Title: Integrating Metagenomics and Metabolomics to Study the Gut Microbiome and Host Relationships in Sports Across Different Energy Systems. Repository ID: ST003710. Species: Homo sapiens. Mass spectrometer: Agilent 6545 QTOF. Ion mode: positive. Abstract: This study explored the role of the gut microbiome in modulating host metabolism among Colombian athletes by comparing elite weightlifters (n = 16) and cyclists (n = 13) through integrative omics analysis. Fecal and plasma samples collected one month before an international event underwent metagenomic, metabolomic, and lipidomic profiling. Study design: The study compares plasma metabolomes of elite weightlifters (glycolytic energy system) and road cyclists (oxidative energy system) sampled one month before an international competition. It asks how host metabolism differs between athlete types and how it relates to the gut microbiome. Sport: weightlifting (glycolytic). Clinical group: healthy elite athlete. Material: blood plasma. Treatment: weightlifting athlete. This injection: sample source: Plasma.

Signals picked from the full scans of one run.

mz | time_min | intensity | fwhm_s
118.098 | 5.68 | 1.2e3 | 61
363.217 | 5.73 | 1.5e3 | 4
117.935 | 5.75 | 1.6e3 | 15
293.097 | 5.75 | 1.3e3 | 22
105.070 | 5.81 | 1.2e3 | 14
620.349 | 5.83 | 7.4e3 | 4
119.089 | 5.83 | 1.6e3 | 15
286.202 | 5.90 | 3.5e3 | 3
128.950 | 5.90 | 1.2e3 | 18
664.375 | 5.95 | 5.5e3 | 5
97.008 | 5.95 | 1.5e3 | 46
310.202 | 5.98 | 6.0e3 | 6
106.943 | 5.98 | 2.1e3 | 7
93.984 | 5.98 | 1.9e3 | 15
311.204 | 5.98 | 1.6e3 | 5
67.998 | 5.98 | 1.3e3 | 20
122.054 | 6.00 | 1.2e3 | 6
300.217 | 6.03 | 5.2e3 | 4
708.401 | 6.08 | 3.4e3 | 4
97.953 | 6.08 | 1.5e3 | 11
165.054 | 6.08 | 1.4e3 | 5
72.946 | 6.13 | 2.1e3 | 38
310.202 | 6.16 | 2.3e3 | 5
752.428 | 6.19 | 1.8e3 | 4
130.065 | 6.21 | 5.4e3 | 4
273.221 | 6.21 | 2.8e3 | 5
255.211 | 6.21 | 1.6e3 | 11
299.139 | 6.21 | 1.2e3 | 4
121.064 | 6.29 | 3.9e3 | 13
345.206 | 6.31 | 2.7e3 | 4
327.196 | 6.31 | 2.5e3 | 4
269.190 | 6.31 | 1.5e3 | 4
229.143 | 6.34 | 4.2e3 | 4
255.210 | 6.34 | 1.6e3 | 4
361.201 | 6.36 | 5.9e3 | 3
67.998 | 6.41 | 1.6e3 | 18
332.243 | 6.44 | 5.8e3 | 4
84.937 | 6.47 | 1.2e3 | 13
130.967 | 6.49 | 1.2e3 | 6
119.089 | 6.52 | 1.2e3 | 22
312.218 | 6.56 | 2.2e3 | 6
165.091 | 6.62 | 1.4e3 | 3
299.139 | 6.69 | 1.3e3 | 3
221.190 | 6.70 | 4.4e3 | 7
312.217 | 6.72 | 4.3e3 | 4
412.285 | 6.75 | 1.3e3 | 4
299.110 | 6.82 | 2.9e3 | 5
157.049 | 6.85 | 3.1e3 | 6
122.054 | 6.89 | 1.6e3 | 14
117.935 | 6.89 | 1.6e3 | 17
77.941 | 6.90 | 1.5e3 | 12
270.280 | 6.92 | 1.6e3 | 5
102.091 | 6.92 | 1.4e3 | 7
99.959 | 6.94 | 1.3e3 | 13
112.099 | 6.97 | 1.7e3 | 7
209.154 | 6.97 | 1.3e3 | 7
253.195 | 6.99 | 6.8e3 | 3
464.120 | 6.99 | 3.8e3 | 5
72.946 | 6.99 | 2.4e3 | 195
505.145 | 6.99 | 2.2e3 | 5
346.009 | 6.99 | 2.0e3 | 21
270.197 | 6.99 | 1.9e3 | 4
105.070 | 6.99 | 1.3e3 | 4
233.111 | 7.00 | 1.5e3 | 6
119.087 | 7.00 | 1.5e3 | 10
121.101 | 7.00 | 1.5e3 | 6
423.092 | 7.00 | 1.3e3 | 4
159.117 | 7.00 | 1.2e3 | 3
102.946 | 7.05 | 1.5e3 | 5
109.101 | 7.10 | 2.4e3 | 6
116.973 | 7.10 | 1.4e3 | 36
102.013 | 7.13 | 1.2e3 | 6
373.273 | 7.15 | 1.6e3 | 6
165.055 | 7.15 | 1.3e3 | 6
198.185 | 7.17 | 5.0e3 | 4
226.180 | 7.17 | 2.2e3 | 6
601.266 | 7.17 | 1.4e3 | 6
181.159 | 7.17 | 1.2e3 | 4
151.075 | 7.18 | 5.3e3 | 4
266.175 | 7.18 | 1.2e3 | 5
255.211 | 7.20 | 2.0e3 | 7
75.974 | 7.20 | 1.7e3 | 7
255.159 | 7.25 | 3.6e3 | 4
294.168 | 7.25 | 2.2e3 | 4
85.945 | 7.27 | 1.9e3 | 19
163.149 | 7.27 | 1.3e3 | 9
347.222 | 7.28 | 3.7e3 | 4
338.232 | 7.28 | 1.3e3 | 4
283.242 | 7.30 | 1.9e3 | 6
105.033 | 7.33 | 3.2e3 | 5
77.039 | 7.33 | 2.2e3 | 7
219.174 | 7.33 | 1.2e3 | 4
161.097 | 7.35 | 1.3e3 | 7
432.311 | 7.36 | 2.5e3 | 5
358.260 | 7.36 | 2.0e3 | 6
777.692 | 7.41 | 3.5e3 | 4
295.204 | 7.45 | 1.7e3 | 4
441.152 | 7.45 | 1.4e3 | 4
215.180 | 7.45 | 1.3e3 | 7
135.117 | 7.45 | 1.2e3 | 9
255.211 | 7.46 | 7.4e3 | 5
507.161 | 7.46 | 2.9e3 | 4
113.964 | 7.46 | 2.7e3 | 11
273.221 | 7.46 | 2.6e3 | 4
353.179 | 7.46 | 1.6e3 | 4
491.190 | 7.46 | 1.4e3 | 4
133.102 | 7.46 | 1.3e3 | 9
339.268 | 7.48 | 1.2e3 | 4
414.301 | 7.50 | 7.5e3 | 6
246.153 | 7.50 | 3.2e3 | 8
255.160 | 7.50 | 1.4e3 | 5
99.967 | 7.50 | 1.3e3 | 25
948.082 | 7.53 | 7.9e3 | 11
919.782 | 7.53 | 3.6e3 | 9
512.268 | 7.53 | 3.3e3 | 4
804.812 | 7.53 | 3.0e3 | 11
70.942 | 7.53 | 1.9e3 | 12
920.209 | 7.53 | 1.7e3 | 11
738.180 | 7.53 | 1.6e3 | 12
919.495 | 7.53 | 1.4e3 | 12
804.687 | 7.53 | 1.4e3 | 9
947.939 | 7.55 | 8.0e3 | 9
829.949 | 7.55 | 7.6e3 | 11
737.735 | 7.55 | 7.1e3 | 11
948.368 | 7.55 | 6.4e3 | 11
947.796 | 7.55 | 3.5e3 | 11
920.067 | 7.55 | 3.0e3 | 7
919.926 | 7.55 | 2.8e3 | 8
805.063 | 7.55 | 2.8e3 | 8
805.184 | 7.55 | 2.5e3 | 8
663.963 | 7.55 | 2.4e3 | 9
664.161 | 7.55 | 1.9e3 | 14
920.352 | 7.55 | 1.9e3 | 6
663.862 | 7.55 | 1.7e3 | 17
737.289 | 7.55 | 1.5e3 | 16
948.139 | 7.55 | 1.4e3 | 11
316.249 | 7.55 | 1.3e3 | 6
948.424 | 7.55 | 1.3e3 | 9
829.574 | 7.56 | 8.2e3 | 10
948.224 | 7.56 | 7.1e3 | 13
737.957 | 7.56 | 4.4e3 | 10
830.197 | 7.56 | 4.0e3 | 10
715.613 | 7.56 | 1.6e3 | 7
1072.739 | 7.56 | 1.6e3 | 10
663.764 | 7.56 | 1.5e3 | 6
805.565 | 7.56 | 1.2e3 | 9
948.511 | 7.58 | 5.7e3 | 8
568.245 | 7.58 | 5.1e3 | 4
299.139 | 7.58 | 5.1e3 | 4
584.264 | 7.58 | 4.5e3 | 4
948.656 | 7.58 | 3.1e3 | 11
804.936 | 7.58 | 2.9e3 | 6
607.253 | 7.58 | 2.7e3 | 4
829.752 | 7.58 | 1.4e3 | 11
149.060 | 7.58 | 1.3e3 | 24
805.439 | 7.58 | 1.2e3 | 9
715.501 | 7.58 | 1.2e3 | 9
737.512 | 7.60 | 5.6e3 | 8
285.124 | 7.60 | 4.2e3 | 4
829.449 | 7.60 | 3.8e3 | 14
919.641 | 7.60 | 2.0e3 | 12
583.256 | 7.60 | 1.9e3 | 4
738.296 | 7.60 | 1.3e3 | 8
737.399 | 7.61 | 3.8e3 | 9
738.069 | 7.61 | 3.0e3 | 11
643.380 | 7.61 | 2.0e3 | 5
87.924 | 7.61 | 1.9e3 | 5
118.943 | 7.61 | 1.2e3 | 10
209.118 | 7.65 | 3.6e3 | 5
430.296 | 7.66 | 2.8e3 | 6
251.128 | 7.66 | 2.1e3 | 6
432.311 | 7.68 | 4.0e3 | 4
412.284 | 7.68 | 3.4e3 | 6
466.316 | 7.68 | 2.4e3 | 4
448.305 | 7.68 | 1.9e3 | 7
450.322 | 7.68 | 1.3e3 | 7
830.206 | 7.69 | 1.4e3 | 10
626.354 | 7.71 | 2.8e3 | 4
160.061 | 7.71 | 1.3e3 | 31
118.098 | 7.73 | 1.3e3 | 31
464.284 | 7.74 | 3.6e3 | 4
273.222 | 7.76 | 1.3e3 | 3
165.091 | 7.78 | 1.5e3 | 6
328.249 | 7.79 | 8.6e3 | 5
177.128 | 7.79 | 4.7e3 | 5
149.023 | 7.81 | 3.9e3 | 4
585.271 | 7.81 | 3.5e3 | 6
585.373 | 7.84 | 1.3e3 | 34
257.176 | 7.86 | 6.8e3 | 3
140.068 | 7.86 | 1.4e3 | 13
198.186 | 7.88 | 4.2e3 | 5
275.201 | 7.88 | 4.0e3 | 4
233.191 | 7.88 | 3.1e3 | 5
80.940 | 7.88 | 2.0e3 | 4
199.189 | 7.88 | 1.4e3 | 5
360.275 | 7.89 | 2.9e3 | 3
249.222 | 7.89 | 2.2e3 | 10
347.223 | 7.94 | 5.6e3 | 4
334.123 | 7.98 | 4.1e3 | 5
147.080 | 7.98 | 2.2e3 | 5
207.175 | 7.98 | 2.2e3 | 17
487.227 | 7.98 | 2.2e3 | 4
107.049 | 7.99 | 6.4e3 | 6
384.275 | 7.99 | 3.5e3 | 4
318.079 | 7.99 | 2.5e3 | 5
205.123 | 7.99 | 1.9e3 | 8
149.060 | 7.99 | 1.2e3 | 11
223.133 | 8.03 | 5.4e3 | 4
109.101 | 8.03 | 3.5e3 | 11
95.086 | 8.04 | 2.2e3 | 10
228.196 | 8.04 | 1.4e3 | 9
175.148 | 8.04 | 1.2e3 | 12
123.116 | 8.04 | 1.2e3 | 9
250.178 | 8.06 | 4.6e3 | 11
119.089 | 8.06 | 1.4e3 | 24
804.940 | 8.06 | 1.1e3 | 4
85.945 | 8.07 | 1.8e3 | 8
211.169 | 8.07 | 1.6e3 | 12
193.159 | 8.07 | 1.3e3 | 10
173.096 | 8.07 | 1.3e3 | 9
105.070 | 8.09 | 1.3e3 | 30
261.054 | 8.14 | 5.6e3 | 4
782.572 | 8.14 | 1.2e3 | 8
195.102 | 8.16 | 1.6e3 | 4
414.301 | 8.16 | 1.2e3 | 7
279.093 | 8.17 | 5.8e3 | 5
223.064 | 8.17 | 3.0e3 | 4
280.097 | 8.17 | 2.0e3 | 5
104.107 | 8.17 | 1.6e3 | 10
225.043 | 8.19 | 2.7e3 | 7
262.217 | 8.19 | 2.5e3 | 5
122.054 | 8.19 | 1.4e3 | 11
207.032 | 8.19 | 1.2e3 | 4
77.039 | 8.21 | 4.0e3 | 6
112.099 | 8.22 | 1.3e3 | 22
84.937 | 8.22 | 1.2e3 | 9
97.008 | 8.24 | 1.4e3 | 13
222.113 | 8.24 | 1.3e3 | 18
330.265 | 8.26 | 3.2e3 | 5
225.197 | 8.27 | 3.0e3 | 5
601.265 | 8.29 | 1.9e3 | 4
718.278 | 8.29 | 1.2e3 | 7
430.318 | 8.32 | 1.9e3 | 4
568.202 | 8.32 | 1.3e3 | 5
251.183 | 8.32 | 1.3e3 | 6
225.149 | 8.32 | 1.1e3 | 4
448.305 | 8.34 | 2.7e3 | 4
341.284 | 8.34 | 1.8e3 | 5
323.273 | 8.34 | 1.7e3 | 7
1026.268 | 8.36 | 1.4e3 | 4
249.222 | 8.42 | 3.3e3 | 11
386.291 | 8.42 | 1.4e3 | 4
102.947 | 8.42 | 1.2e3 | 9
118.943 | 8.42 | 1.1e3 | 19
233.117 | 8.44 | 2.7e3 | 4
321.091 | 8.44 | 1.9e3 | 5
163.112 | 8.44 | 1.6e3 | 5
273.111 | 8.45 | 3.1e3 | 6
305.047 | 8.45 | 3.0e3 | 4
644.400 | 8.45 | 1.9e3 | 5
67.998 | 8.47 | 1.3e3 | 29
366.264 | 8.50 | 2.5e3 | 4
988.182 | 8.52 | 1.4e3 | 8
365.278 | 8.54 | 3.4e3 | 4
981.393 | 8.54 | 2.4e3 | 7
883.756 | 8.54 | 2.3e3 | 6
883.664 | 8.54 | 1.6e3 | 9
165.055 | 8.54 | 1.2e3 | 9
981.616 | 8.55 | 5.9e3 | 7
981.505 | 8.55 | 3.6e3 | 6
1079.679 | 8.55 | 2.7e3 | 5
883.554 | 8.55 | 1.9e3 | 7
883.654 | 8.55 | 1.7e3 | 6
883.856 | 8.55 | 1.5e3 | 7
592.348 | 8.55 | 1.3e3 | 4
959.381 | 8.55 | 1.2e3 | 8
981.950 | 8.57 | 3.3e3 | 9
1079.301 | 8.57 | 2.7e3 | 6
1079.555 | 8.57 | 2.3e3 | 7
959.604 | 8.57 | 2.0e3 | 5
1079.427 | 8.59 | 2.5e3 | 8
887.453 | 8.59 | 2.3e3 | 11
288.307 | 8.60 | 7.2e3 | 11
1093.056 | 8.60 | 7.1e3 | 8
1092.928 | 8.60 | 5.0e3 | 10
1093.683 | 8.60 | 4.8e3 | 8
357.280 | 8.60 | 4.2e3 | 5
887.652 | 8.60 | 3.2e3 | 8
971.722 | 8.60 | 3.1e3 | 8
887.551 | 8.60 | 2.8e3 | 13
984.051 | 8.60 | 1.6e3 | 9
1093.237 | 8.60 | 1.6e3 | 6
883.454 | 8.60 | 1.4e3 | 10
884.352 | 8.60 | 1.2e3 | 9
887.755 | 8.62 | 2.1e3 | 10
1089.309 | 8.62 | 2.1e3 | 12
1014.268 | 8.62 | 1.4e3 | 15
986.002 | 8.62 | 1.4e3 | 12
1093.484 | 8.62 | 1.4e3 | 5
1093.603 | 8.62 | 1.3e3 | 7
988.603 | 8.62 | 1.3e3 | 6
997.838 | 8.62 | 1.2e3 | 14
986.564 | 8.62 | 1.2e3 | 6
416.214 | 8.64 | 5.0e3 | 9
881.653 | 8.64 | 4.3e3 | 9
985.604 | 8.64 | 3.9e3 | 6
982.278 | 8.64 | 3.4e3 | 8
1000.506 | 8.64 | 3.2e3 | 7
386.290 | 8.64 | 3.0e3 | 4
971.611 | 8.64 | 2.7e3 | 9
702.342 | 8.64 | 2.4e3 | 10
887.353 | 8.64 | 2.4e3 | 5
471.271 | 8.64 | 2.3e3 | 5
982.721 | 8.64 | 2.3e3 | 7
1096.301 | 8.64 | 1.9e3 | 8
980.671 | 8.64 | 1.9e3 | 6
981.282 | 8.64 | 1.7e3 | 9
1021.527 | 8.64 | 1.6e3 | 10
1080.546 | 8.64 | 1.5e3 | 6
988.494 | 8.64 | 1.4e3 | 4
984.628 | 8.64 | 1.4e3 | 6
1000.134 | 8.64 | 1.4e3 | 8
1000.757 | 8.64 | 1.4e3 | 6
884.153 | 8.64 | 1.2e3 | 5
968.171 | 8.64 | 1.2e3 | 7
1000.617 | 8.64 | 1.2e3 | 10
1086.369 | 8.65 | 7.4e3 | 9
585.270 | 8.65 | 5.4e3 | 4
985.716 | 8.65 | 4.8e3 | 8
869.147 | 8.65 | 3.2e3 | 8
882.456 | 8.65 | 3.2e3 | 7
290.269 | 8.65 | 3.0e3 | 4
1086.858 | 8.65 | 2.9e3 | 7
984.260 | 8.65 | 2.7e3 | 11
985.489 | 8.65 | 2.7e3 | 7
288.155 | 8.65 | 2.0e3 | 12
1050.158 | 8.65 | 2.0e3 | 11
971.489 | 8.65 | 2.0e3 | 14
882.107 | 8.65 | 1.9e3 | 9
1083.679 | 8.65 | 1.8e3 | 7
977.721 | 8.65 | 1.7e3 | 6
971.377 | 8.65 | 1.7e3 | 11
1087.219 | 8.65 | 1.7e3 | 5
1085.731 | 8.65 | 1.7e3 | 8
248.125 | 8.65 | 1.5e3 | 13
643.789 | 8.65 | 1.4e3 | 7
1092.411 | 8.65 | 1.4e3 | 6
977.610 | 8.65 | 1.4e3 | 12
963.493 | 8.65 | 1.2e3 | 5
1080.674 | 8.65 | 1.2e3 | 9
882.397 | 8.65 | 1.2e3 | 11
968.279 | 8.65 | 1.2e3 | 8
988.389 | 8.65 | 1.2e3 | 8
1095.915 | 8.65 | 1.2e3 | 10
965.273 | 8.67 | 8.1e3 | 8
1086.234 | 8.67 | 7.9e3 | 6
1085.680 | 8.67 | 7.5e3 | 9
633.256 | 8.67 | 7.0e3 | 4
965.163 | 8.67 | 3.8e3 | 8
868.946 | 8.67 | 3.7e3 | 6
979.278 | 8.67 | 3.2e3 | 8
1092.800 | 8.67 | 3.0e3 | 9
1092.668 | 8.67 | 2.9e3 | 6
1014.398 | 8.67 | 2.6e3 | 7
982.165 | 8.67 | 2.2e3 | 8
965.987 | 8.67 | 2.0e3 | 9
1050.038 | 8.67 | 1.9e3 | 10
984.382 | 8.67 | 1.9e3 | 10
1014.522 | 8.67 | 1.9e3 | 9
984.165 | 8.67 | 1.7e3 | 9
1092.546 | 8.67 | 1.7e3 | 7
1088.552 | 8.67 | 1.6e3 | 16
968.049 | 8.67 | 1.3e3 | 7
147.077 | 8.67 | 1.2e3 | 9
1086.110 | 8.69 | 6.8e3 | 10
980.225 | 8.69 | 5.1e3 | 8
869.250 | 8.69 | 3.6e3 | 5
869.048 | 8.69 | 3.3e3 | 7
881.553 | 8.69 | 3.2e3 | 7
1000.391 | 8.69 | 2.9e3 | 7
965.773 | 8.69 | 2.8e3 | 7
965.551 | 8.69 | 2.8e3 | 8
980.563 | 8.69 | 2.5e3 | 10
1085.554 | 8.69 | 2.4e3 | 10
965.882 | 8.69 | 2.2e3 | 10
1083.806 | 8.69 | 2.1e3 | 7
1089.293 | 8.69 | 1.9e3 | 7
868.847 | 8.69 | 1.8e3 | 9
982.611 | 8.69 | 1.6e3 | 9
1088.670 | 8.69 | 1.6e3 | 13
87.924 | 8.69 | 1.6e3 | 17
1091.046 | 8.69 | 1.5e3 | 4
1000.845 | 8.69 | 1.4e3 | 7
954.266 | 8.69 | 1.4e3 | 7
801.688 | 8.69 | 1.4e3 | 7
971.999 | 8.69 | 1.3e3 | 11
944.471 | 8.69 | 1.3e3 | 10
1048.036 | 8.69 | 1.2e3 | 6
1073.547 | 8.70 | 4.4e3 | 7
106.087 | 8.70 | 3.9e3 | 5
